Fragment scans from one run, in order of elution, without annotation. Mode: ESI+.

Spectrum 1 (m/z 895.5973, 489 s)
```text
226.9505(11)
895.5965(999)
```

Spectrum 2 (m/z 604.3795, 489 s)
```text
200.9522(25)
206.8919(12)
309.2783(10)
393.2021(9)
604.3792(999)
```

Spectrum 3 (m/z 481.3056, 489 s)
```text
479.3343(999)
481.3035(105)
```

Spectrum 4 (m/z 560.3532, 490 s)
```text
309.2779(21)
560.3535(999)
```

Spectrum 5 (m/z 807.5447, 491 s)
```text
807.5448(999)
```

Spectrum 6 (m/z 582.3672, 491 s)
```text
128.9528(46)
516.3358(60)
516.8288(56)
525.1895(42)
582.3653(999)
```

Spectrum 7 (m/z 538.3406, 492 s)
```text
200.9525(12)
309.2788(26)
310.2833(8)
538.3398(999)
```

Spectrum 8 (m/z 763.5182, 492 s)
```text
226.9505(5)
763.5186(999)
```

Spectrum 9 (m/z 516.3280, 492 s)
```text
309.2791(37)
310.2847(9)
516.3272(999)
```

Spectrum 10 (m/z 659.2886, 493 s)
```text
200.9534(102)
626.3900(56)
659.2883(999)
```

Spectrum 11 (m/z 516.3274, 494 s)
```text
243.1212(7)
309.2800(32)
310.2828(11)
516.3258(999)
```

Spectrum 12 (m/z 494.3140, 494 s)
```text
133.0833(5)
158.9675(8)
309.2794(35)
494.3128(999)
```

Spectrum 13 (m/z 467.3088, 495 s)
```text
128.9530(693)
216.9220(731)
309.2786(574)
467.3050(999)
```

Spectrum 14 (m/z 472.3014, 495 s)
```text
158.9646(23)
200.9538(83)
309.2787(35)
472.3001(999)
```

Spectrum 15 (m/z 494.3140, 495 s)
```text
128.9536(45)
158.9618(78)
226.9513(63)
494.3126(999)
```

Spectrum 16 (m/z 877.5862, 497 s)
```text
877.5859(999)
```

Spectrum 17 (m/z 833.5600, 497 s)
```text
833.5599(999)
```

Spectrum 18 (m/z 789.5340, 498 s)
```text
789.5340(999)
```

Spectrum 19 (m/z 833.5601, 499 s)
```text
226.9493(9)
831.5181(6)
832.0134(7)
833.5602(999)
```

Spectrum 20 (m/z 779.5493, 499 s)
```text
200.9533(8)
226.9527(5)
232.9068(7)
309.2795(52)
776.5331(6)
779.5493(999)
```

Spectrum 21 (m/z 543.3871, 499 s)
```text
200.9523(245)
256.2596(30)
543.3873(999)
```

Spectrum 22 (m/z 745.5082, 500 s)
```text
745.5078(999)
```

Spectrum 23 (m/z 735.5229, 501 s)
```text
309.2761(15)
401.3000(10)
735.5233(999)
```

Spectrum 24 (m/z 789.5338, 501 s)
```text
158.9623(20)
174.9514(25)
200.9514(14)
226.9505(26)
310.9277(23)
378.9122(33)
401.2984(30)
402.3067(16)
769.1517(20)
769.8273(15)
787.4947(54)
787.9930(45)
789.5342(999)
```

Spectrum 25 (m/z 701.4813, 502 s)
```text
701.4818(999)
```

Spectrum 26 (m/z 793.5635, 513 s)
```text
200.9498(74)
216.9224(41)
226.9552(86)
227.2023(40)
234.9062(37)
791.5380(45)
793.5640(999)
```

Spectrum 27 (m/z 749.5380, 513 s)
```text
158.9642(26)
200.9498(37)
216.9204(56)
226.9509(61)
300.8999(16)
344.8666(13)
747.5167(22)
749.5376(999)
```

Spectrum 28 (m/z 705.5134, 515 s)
```text
90.9765(41)
158.9626(68)
200.9524(36)
226.9514(199)
232.9095(32)
294.9406(24)
378.9211(25)
702.4695(29)
703.4764(28)
705.5131(999)
```

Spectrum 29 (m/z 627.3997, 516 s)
```text
90.9733(65)
184.8869(40)
216.9202(110)
226.9509(116)
311.2882(48)
542.0179(58)
560.0296(40)
624.0353(301)
624.3989(66)
625.0314(51)
625.3896(44)
627.4015(999)
```

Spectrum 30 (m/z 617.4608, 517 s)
```text
125.9915(9)
226.9516(8)
331.9539(11)
336.9556(9)
351.9638(11)
393.9744(34)
413.9771(16)
415.9651(10)
455.9899(33)
475.9968(35)
477.9916(44)
540.0042(113)
558.0144(38)
583.3749(53)
583.8734(26)
584.3755(18)
615.4232(8)
617.4599(999)
```

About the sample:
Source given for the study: Marine Sediment
Mass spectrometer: impact
Method: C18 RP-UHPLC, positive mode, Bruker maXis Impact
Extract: 50% methanol
Material: marine reef sediment
Data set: SEED Sediment Samples Dec 2018
